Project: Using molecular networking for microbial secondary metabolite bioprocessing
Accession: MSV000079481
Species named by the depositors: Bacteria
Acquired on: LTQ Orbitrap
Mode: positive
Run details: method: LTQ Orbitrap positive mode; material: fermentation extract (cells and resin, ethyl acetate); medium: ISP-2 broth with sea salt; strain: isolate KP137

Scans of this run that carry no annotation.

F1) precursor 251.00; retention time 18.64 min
'98.9843' '76' / '174.9922' '100' / '204.0235' '19'

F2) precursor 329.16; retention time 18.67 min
'174.9919' '6' / '250.9996' '10' / '252.9967' '18' / '314.1405' '100' / '315.1440' '15'

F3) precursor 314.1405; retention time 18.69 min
'204.0245' '4' / '235.0860' '8' / '271.1223' '8' / '273.8173' '7' / '285.1379' '26' / '295.1225' '5' / '298.1094' '17' / '299.1171' '100' / '300.1205' '12'

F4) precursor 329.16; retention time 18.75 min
'250.9997' '6' / '252.9967' '12' / '314.1405' '100' / '315.1439' '12'

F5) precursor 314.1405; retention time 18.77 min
'221.0707' '5' / '235.0860' '10' / '268.1114' '6' / '271.1225' '8' / '273.8175' '7' / '285.1380' '26' / '295.1220' '5' / '298.1095' '18' / '299.1171' '100' / '300.1206' '12'

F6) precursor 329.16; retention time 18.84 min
'174.9919' '6' / '250.9998' '9' / '252.9968' '18' / '314.1407' '100' / '315.1441' '16'

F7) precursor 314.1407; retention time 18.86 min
'204.0239' '10' / '221.0707' '5' / '235.0861' '9' / '271.1228' '6' / '273.8177' '13' / '285.1379' '26' / '295.1232' '5' / '298.1094' '17' / '299.1172' '100' / '300.1207' '18'

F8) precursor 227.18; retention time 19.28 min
'86.0965' '5' / '182.1537' '100' / '183.1570' '6' / '191.1792' '14' / '199.1802' '41' / '204.0228' '10' / '209.1536' '5'

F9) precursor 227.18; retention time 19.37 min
'86.0966' '7' / '182.1540' '100' / '183.1573' '6' / '191.1795' '29' / '199.1806' '39' / '204.0218' '10' / '209.1536' '6' / '209.1899' '6'

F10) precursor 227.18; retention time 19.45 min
'86.0966' '5' / '182.1541' '100' / '183.1577' '4' / '191.1795' '30' / '199.1806' '37' / '204.0200' '10' / '209.1535' '6' / '209.1902' '6'

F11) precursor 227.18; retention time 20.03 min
'86.0964' '5' / '172.0754' '5' / '182.1537' '100' / '183.1571' '6' / '191.1792' '7' / '199.1802' '41' / '204.0238' '11' / '209.1536' '5' / '209.1897' '5'

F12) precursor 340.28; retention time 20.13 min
'163.1485' '10' / '204.0271' '31' / '233.2269' '67' / '251.2374' '100' / '270.2067' '11' / '273.8187' '39' / '284.0787' '9' / '284.2232' '11' / '294.2796' '57' / '322.2744' '74'

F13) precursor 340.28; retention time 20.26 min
'163.1485' '10' / '203.9444' '13' / '204.0295' '52' / '233.2261' '71' / '251.2365' '100' / '264.1042' '11' / '273.8177' '73' / '284.0779' '13' / '294.2785' '53' / '322.2734' '83'

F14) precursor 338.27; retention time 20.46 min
'203.9400' '8' / '204.0244' '35' / '231.2103' '26' / '249.2208' '100' / '252.2735' '7' / '264.1037' '7' / '273.8177' '47' / '284.0774' '8' / '292.2628' '17' / '320.2579' '46'

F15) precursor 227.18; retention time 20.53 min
'86.0965' '6' / '182.1537' '100' / '183.1570' '8' / '199.1803' '38' / '200.1830' '4' / '204.0273' '11' / '209.1532' '5' / '209.1645' '4' / '209.1899' '5'

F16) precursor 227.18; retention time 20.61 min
'86.0965' '4' / '182.1537' '100' / '183.1570' '8' / '199.1802' '41' / '204.0249' '12'

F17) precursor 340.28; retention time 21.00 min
'203.9429' '9' / '204.0284' '40' / '233.2262' '77' / '251.2366' '100' / '252.2757' '9' / '264.1035' '12' / '273.8177' '70' / '284.0785' '12' / '294.2786' '62' / '322.2734' '76'

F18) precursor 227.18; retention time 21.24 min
'86.0964' '6' / '182.1537' '100' / '183.1569' '7' / '199.1802' '38' / '204.0206' '12' / '209.1533' '5'

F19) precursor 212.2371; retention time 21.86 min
'88.9424' '7' / '118.0985' '7' / '147.9168' '7' / '161.0628' '7' / '190.9200' '7' / '203.9400' '10' / '204.0252' '63' / '204.1097' '13' / '209.0054' '7' / '212.2370' '100'

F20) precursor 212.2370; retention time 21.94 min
'77.0408' '7' / '89.8825' '8' / '103.9592' '8' / '135.0994' '7' / '137.0049' '9' / '182.1009' '7' / '203.9463' '13' / '204.0307' '67' / '204.1154' '12' / '212.2370' '100'

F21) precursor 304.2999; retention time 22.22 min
'204.0283' '10' / '212.2374' '100' / '213.2407' '12' / '273.8181' '12'

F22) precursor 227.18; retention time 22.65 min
'86.0965' '5' / '182.1539' '100' / '183.1571' '7' / '199.1804' '36' / '204.0308' '13'

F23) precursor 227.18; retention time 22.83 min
'86.0964' '6' / '182.1539' '100' / '183.1571' '8' / '199.1803' '42' / '204.0262' '13'

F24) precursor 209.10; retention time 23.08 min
'103.0543' '6' / '105.0336' '7' / '131.0491' '100' / '181.1010' '18' / '191.0853' '18' / '204.0296' '9'

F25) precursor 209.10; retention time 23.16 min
'103.0542' '5' / '105.0335' '5' / '131.0491' '100' / '181.1011' '17' / '191.0852' '19' / '204.0226' '12'

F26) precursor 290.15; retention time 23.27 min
'105.0699' '67' / '124.9999' '20' / '162.9735' '14' / '186.0912' '100' / '187.0942' '12' / '188.9890' '19' / '204.0292' '42' / '224.9656' '70' / '226.9629' '38' / '267.0584' '11'

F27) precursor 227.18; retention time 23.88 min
'86.0965' '6' / '182.1539' '100' / '183.1571' '8' / '199.1804' '40' / '204.0261' '13' / '209.1648' '5' / '209.1902' '4'

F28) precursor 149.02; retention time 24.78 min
'56.0565' '5' / '70.9167' '5' / '82.0000' '5' / '85.8934' '6' / '120.1555' '6' / '121.0283' '23' / '137.0878' '7' / '149.0231' '100'

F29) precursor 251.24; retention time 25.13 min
'135.1174' '4' / '141.0271' '4' / '163.1484' '7' / '177.1631' '4' / '203.9456' '6' / '204.0300' '36' / '204.1143' '8' / '215.1793' '7' / '233.1897' '6' / '233.2261' '100'

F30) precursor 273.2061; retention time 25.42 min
'185.1169' '8' / '203.1273' '24' / '217.1430' '54' / '259.1897' '100'

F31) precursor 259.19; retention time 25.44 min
'185.1169' '12' / '198.7753' '2' / '199.8598' '2' / '203.1274' '32' / '203.9411' '3' / '204.0249' '14' / '204.1101' '3' / '241.9777' '2' / '252.2489' '2' / '259.1898' '100'

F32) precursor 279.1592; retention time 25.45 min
'149.0229' '100' / '205.0855' '14' / '261.2417' '15'

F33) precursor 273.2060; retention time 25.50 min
'185.1171' '9' / '203.1276' '26' / '217.1432' '54' / '259.1900' '100'

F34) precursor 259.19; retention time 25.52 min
'121.8686' '2' / '137.0588' '2' / '185.1170' '11' / '203.1276' '34' / '203.9470' '2' / '204.0316' '18' / '204.1162' '3' / '230.9634' '2' / '252.2529' '3' / '259.1902' '100'

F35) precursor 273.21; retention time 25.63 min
'139.1117' '4' / '185.1172' '9' / '203.1276' '26' / '204.0319' '7' / '217.1433' '53' / '244.2635' '5' / '259.1902' '100'

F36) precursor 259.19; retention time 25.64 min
'68.0637' '4' / '168.0089' '4' / '185.1176' '8' / '203.1276' '40' / '203.9467' '5' / '204.0315' '34' / '204.1160' '7' / '238.2668' '4' / '252.2666' '5' / '259.1902' '100'

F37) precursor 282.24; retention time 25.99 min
'70.0553' '7' / '130.9006' '7' / '203.9506' '15' / '204.0354' '69' / '204.1201' '12' / '252.2524' '7' / '254.2475' '100' / '264.1037' '15' / '265.7930' '9' / '273.8176' '85'

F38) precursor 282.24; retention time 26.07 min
'82.9911' '7' / '166.9287' '7' / '203.9532' '11' / '204.0364' '65' / '204.1217' '10' / '250.8046' '8' / '252.2647' '14' / '254.2472' '100' / '264.1038' '15' / '273.8174' '81'

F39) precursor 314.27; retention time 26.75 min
'117.0701' '8' / '203.9535' '7' / '204.0380' '37' / '204.1222' '7' / '252.2655' '5' / '264.1031' '7' / '268.2632' '21' / '273.8184' '45' / '284.0783' '9' / '296.2584' '100'

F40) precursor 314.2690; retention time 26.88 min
'203.9564' '5' / '204.0411' '26' / '252.2663' '5' / '268.2632' '21' / '272.2065' '8' / '272.2676' '5' / '273.0500' '5' / '273.8172' '9' / '284.0783' '6' / '296.2578' '100'

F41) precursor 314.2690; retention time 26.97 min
'203.9553' '5' / '204.0390' '27' / '264.1034' '5' / '268.2625' '15' / '273.8176' '33' / '284.0775' '7' / '296.2578' '100'

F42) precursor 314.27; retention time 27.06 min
'78.9252' '5' / '203.9534' '8' / '204.0374' '38' / '204.1224' '7' / '264.1033' '7' / '265.7817' '5' / '268.2628' '15' / '273.8179' '50' / '284.0776' '8' / '296.2578' '100'

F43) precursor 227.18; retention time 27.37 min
'86.0967' '5' / '182.1541' '100' / '183.1574' '9' / '199.1806' '37' / '204.0417' '15'

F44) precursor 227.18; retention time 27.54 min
'86.0966' '6' / '182.1541' '100' / '183.1574' '8' / '199.1806' '38' / '204.0491' '13'

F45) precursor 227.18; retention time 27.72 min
'86.0966' '6' / '182.1541' '100' / '183.1573' '10' / '199.1806' '36' / '204.0509' '12'

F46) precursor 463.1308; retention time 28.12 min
'149.0451' '6' / '167.0557' '12' / '204.0467' '12' / '223.0636' '33' / '273.8183' '15' / '297.0824' '23' / '299.0616' '13' / '371.1011' '65' / '429.0885' '4' / '445.1197' '100'

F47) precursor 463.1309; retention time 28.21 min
'149.0450' '5' / '167.0556' '13' / '204.0439' '11' / '223.0637' '30' / '273.8184' '14' / '297.0824' '28' / '299.0619' '15' / '371.1013' '66' / '429.0882' '5' / '445.1200' '100'

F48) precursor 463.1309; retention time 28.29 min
'149.0448' '5' / '167.0556' '12' / '204.0450' '15' / '223.0638' '28' / '273.8185' '17' / '297.0825' '24' / '299.0616' '14' / '371.1012' '71' / '445.1199' '100'

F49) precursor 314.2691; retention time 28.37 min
'204.0482' '60' / '204.1330' '10' / '239.2364' '37' / '252.2637' '10' / '264.1032' '9' / '265.8268' '8' / '268.2633' '15' / '273.8180' '69' / '284.0775' '12' / '296.2577' '100'

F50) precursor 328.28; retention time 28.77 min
'98.9842' '13' / '174.9924' '35' / '176.9895' '15' / '204.0516' '63' / '251.0001' '54' / '252.9971' '87' / '273.8183' '81' / '282.2776' '15' / '284.0792' '14' / '310.2740' '100'

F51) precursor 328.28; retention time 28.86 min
'98.9842' '23' / '174.9922' '45' / '176.9892' '17' / '204.0492' '54' / '251.0003' '71' / '252.0034' '21' / '252.9970' '100' / '273.8180' '71' / '284.0781' '10' / '310.2734' '50'

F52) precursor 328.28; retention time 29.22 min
'174.9930' '7' / '204.0522' '34' / '234.2300' '19' / '251.0003' '15' / '252.2369' '6' / '252.9974' '10' / '264.1044' '6' / '273.8183' '45' / '282.2791' '7' / '310.2740' '100'

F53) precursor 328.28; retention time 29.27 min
'203.9666' '7' / '204.0508' '35' / '204.1356' '6' / '234.2297' '8' / '250.9998' '15' / '252.9961' '15' / '264.1046' '6' / '273.8177' '38' / '284.0782' '9' / '310.2731' '100'

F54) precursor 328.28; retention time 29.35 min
'174.9914' '13' / '204.0503' '48' / '204.1346' '9' / '250.9998' '25' / '252.0030' '14' / '252.9964' '36' / '272.7105' '10' / '273.8185' '16' / '284.0779' '13' / '310.2733' '100'

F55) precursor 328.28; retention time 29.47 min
'174.9923' '16' / '203.9653' '11' / '204.0497' '56' / '204.1349' '11' / '251.0002' '23' / '252.0041' '12' / '252.9974' '37' / '273.8182' '70' / '282.2789' '12' / '310.2738' '100'

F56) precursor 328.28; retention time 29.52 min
'204.0479' '41' / '204.1325' '7' / '235.2419' '13' / '250.9992' '14' / '252.9970' '15' / '253.2525' '9' / '264.1038' '10' / '273.8177' '51' / '282.2783' '11' / '310.2732' '100'

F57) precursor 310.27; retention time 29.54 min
'203.9623' '8' / '204.0467' '54' / '204.1312' '12' / '205.0700' '6' / '264.1027' '12' / '265.8922' '7' / '265.9781' '7' / '273.8177' '70' / '282.2784' '100' / '284.0781' '9'

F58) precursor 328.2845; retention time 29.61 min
'204.0479' '22' / '235.2417' '15' / '253.2522' '17' / '273.8177' '23' / '282.2786' '12' / '310.2733' '100'

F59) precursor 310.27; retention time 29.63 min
'204.0493' '21' / '273.8176' '26' / '282.2783' '100' / '284.0775' '4'

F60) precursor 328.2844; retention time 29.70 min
'204.0469' '14' / '235.2413' '13' / '253.2521' '16' / '273.8174' '17' / '282.2783' '16' / '310.2731' '100'

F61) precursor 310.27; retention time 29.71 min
'204.0476' '19' / '204.1332' '5' / '264.1044' '5' / '273.8174' '27' / '282.2784' '100' / '284.0764' '4'

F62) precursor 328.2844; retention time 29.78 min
'204.0468' '23' / '204.1315' '4' / '235.2416' '16' / '252.0037' '4' / '253.2522' '21' / '264.1032' '4' / '273.8174' '32' / '282.2780' '19' / '284.0782' '6' / '310.2733' '100'

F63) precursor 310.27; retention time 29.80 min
'137.8411' '5' / '204.0480' '35' / '204.1324' '7' / '252.2663' '7' / '265.9550' '5' / '266.0219' '4' / '273.8177' '40' / '282.2784' '100' / '284.0786' '7'

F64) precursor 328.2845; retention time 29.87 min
'204.0494' '47' / '235.2413' '15' / '251.0000' '12' / '252.9956' '12' / '253.2519' '14' / '264.1038' '9' / '273.8174' '60' / '282.2784' '16' / '284.0796' '11' / '310.2731' '100'

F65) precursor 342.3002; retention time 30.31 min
'204.0620' '22' / '273.8172' '24' / '284.0778' '5' / '296.2940' '18' / '324.2886' '100'

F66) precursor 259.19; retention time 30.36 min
'88.9414' '1' / '175.1345' '1' / '185.1169' '12' / '203.1272' '36' / '203.9810' '2' / '204.0656' '15' / '204.1516' '3' / '213.1554' '2' / '259.1895' '100'

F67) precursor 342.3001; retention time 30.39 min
'204.0638' '10' / '273.8174' '13' / '296.2939' '19' / '324.2887' '100'

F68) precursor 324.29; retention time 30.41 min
'76.1044' '5' / '204.0633' '51' / '204.1480' '8' / '252.2713' '7' / '264.1042' '8' / '265.8815' '7' / '273.8174' '60' / '284.0775' '13' / '296.2940' '100' / '317.2661' '5'

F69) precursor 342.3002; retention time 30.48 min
'204.0634' '9' / '273.8176' '12' / '296.2939' '17' / '324.2885' '100'

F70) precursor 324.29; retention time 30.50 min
'203.9811' '8' / '204.0579' '15' / '204.0668' '39' / '204.1516' '10' / '252.2684' '9' / '264.1024' '6' / '265.8983' '7' / '273.8174' '56' / '284.0782' '8' / '296.2939' '100'

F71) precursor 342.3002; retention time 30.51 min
'204.0658' '10' / '273.8176' '13' / '296.2939' '17' / '324.2885' '100' / '325.2915' '4'

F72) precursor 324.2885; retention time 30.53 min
'82.0454' '6' / '125.1533' '6' / '203.9803' '12' / '204.0648' '56' / '204.1489' '13' / '264.1011' '9' / '271.0983' '7' / '273.8174' '77' / '284.0781' '11' / '296.2937' '100'

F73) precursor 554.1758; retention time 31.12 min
'204.0627' '6' / '371.0999' '100' / '372.1001' '17' / '519.1367' '10' / '537.1473' '4'

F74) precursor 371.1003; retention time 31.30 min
'204.0665' '13' / '273.8173' '15' / '355.0688' '100'

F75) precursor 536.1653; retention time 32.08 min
'204.0763' '13' / '273.8174' '16' / '299.0606' '59' / '503.1054' '61' / '519.1366' '100'

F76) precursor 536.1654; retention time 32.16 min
'204.0746' '10' / '273.8173' '12' / '299.0608' '62' / '503.1057' '65' / '519.1368' '100'

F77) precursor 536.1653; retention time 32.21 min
'204.0756' '8' / '273.8173' '10' / '299.0607' '64' / '503.1057' '68' / '519.1367' '100'

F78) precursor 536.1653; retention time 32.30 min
'204.0772' '6' / '299.0608' '64' / '503.1056' '62' / '519.1367' '100'

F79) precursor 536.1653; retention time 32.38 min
'204.0750' '4' / '273.8176' '5' / '299.0608' '66' / '503.1058' '67' / '519.1367' '100'

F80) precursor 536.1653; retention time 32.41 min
'273.8177' '4' / '299.0608' '68' / '300.0607' '13' / '503.1057' '58' / '504.1064' '28' / '519.1368' '100' / '520.1377' '37'

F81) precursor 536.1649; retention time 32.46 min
'299.0608' '69' / '503.1058' '69' / '519.1368' '100'

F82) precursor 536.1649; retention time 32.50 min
'299.0609' '67' / '300.0605' '11' / '503.1058' '58' / '504.1065' '27' / '519.1368' '100' / '520.1378' '33'

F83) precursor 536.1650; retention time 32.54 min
'299.0608' '73' / '503.1058' '71' / '519.1367' '100'

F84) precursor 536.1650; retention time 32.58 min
'299.0608' '67' / '300.0608' '10' / '503.1057' '59' / '504.1062' '22' / '519.1367' '100' / '520.1375' '29'

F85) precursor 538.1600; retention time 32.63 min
'273.8173' '4' / '299.0608' '38' / '300.0608' '27' / '301.0569' '14' / '504.1063' '52' / '505.1039' '31' / '520.1374' '100' / '521.1350' '42' / '521.4023' '7'

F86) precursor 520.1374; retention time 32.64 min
'204.0737' '12' / '273.8171' '15' / '299.0608' '60' / '300.0605' '53' / '504.1064' '100'

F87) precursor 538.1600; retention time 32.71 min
'299.0612' '37' / '300.0611' '27' / '301.0573' '10' / '504.1067' '58' / '505.1043' '26' / '520.1378' '100' / '521.1353' '32'

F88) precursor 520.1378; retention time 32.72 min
'204.0750' '8' / '273.8180' '11' / '299.0612' '59' / '300.0611' '51' / '504.1069' '100'

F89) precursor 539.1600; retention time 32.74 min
'273.8178' '5' / '283.2625' '4' / '299.0612' '23' / '300.0611' '11' / '301.0574' '25' / '505.1045' '49' / '506.1044' '17' / '521.1356' '100' / '521.4026' '10' / '522.1354' '23'

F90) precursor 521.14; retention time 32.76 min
'204.0724' '13' / '273.8178' '14' / '283.2626' '28' / '299.0612' '48' / '300.0610' '16' / '301.0575' '51' / '505.1046' '100'

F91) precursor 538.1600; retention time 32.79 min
'299.0609' '37' / '300.0610' '29' / '301.0571' '11' / '504.1063' '59' / '505.1039' '23' / '520.1374' '100' / '521.1349' '31'

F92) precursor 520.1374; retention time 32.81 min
'204.0756' '8' / '273.8173' '11' / '299.0608' '60' / '300.0606' '52' / '504.1063' '100'

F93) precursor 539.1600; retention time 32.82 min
'299.0609' '22' / '300.0605' '12' / '301.0571' '24' / '505.1040' '53' / '506.1036' '15' / '521.1351' '100' / '521.4011' '6' / '522.1349' '21'

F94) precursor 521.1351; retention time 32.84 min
'204.0731' '13' / '283.2623' '18' / '299.0608' '54' / '300.0605' '17' / '301.0570' '50' / '505.1038' '100'

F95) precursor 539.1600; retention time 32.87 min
'299.0610' '23' / '300.0607' '10' / '301.0574' '26' / '505.1043' '52' / '506.1036' '14' / '521.1354' '100' / '521.4017' '6' / '522.1351' '22'

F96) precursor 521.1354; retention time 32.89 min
'204.0734' '12' / '273.8174' '19' / '283.2625' '15' / '299.0610' '50' / '300.0605' '18' / '301.0572' '52' / '505.1042' '100'

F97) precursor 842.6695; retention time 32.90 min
'252.2641' '6' / '273.8178' '31' / '284.0775' '7' / '309.2780' '100' / '310.2816' '7' / '323.2570' '73' / '324.2599' '7' / '551.5001' '8' / '680.6161' '34' / '825.6436' '21'

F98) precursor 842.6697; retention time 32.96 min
'273.8183' '23' / '284.0776' '6' / '309.2778' '100' / '310.2810' '9' / '323.2567' '71' / '324.2604' '8' / '551.5006' '7' / '645.8069' '7' / '680.6153' '41' / '825.6427' '18'

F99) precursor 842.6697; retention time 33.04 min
'264.1043' '6' / '273.8170' '32' / '284.0774' '6' / '309.2778' '100' / '323.2568' '73' / '324.2599' '7' / '551.5016' '6' / '645.8000' '7' / '680.6144' '36' / '825.6389' '25'

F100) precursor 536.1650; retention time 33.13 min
'299.0609' '76' / '503.1059' '73' / '519.1368' '100'
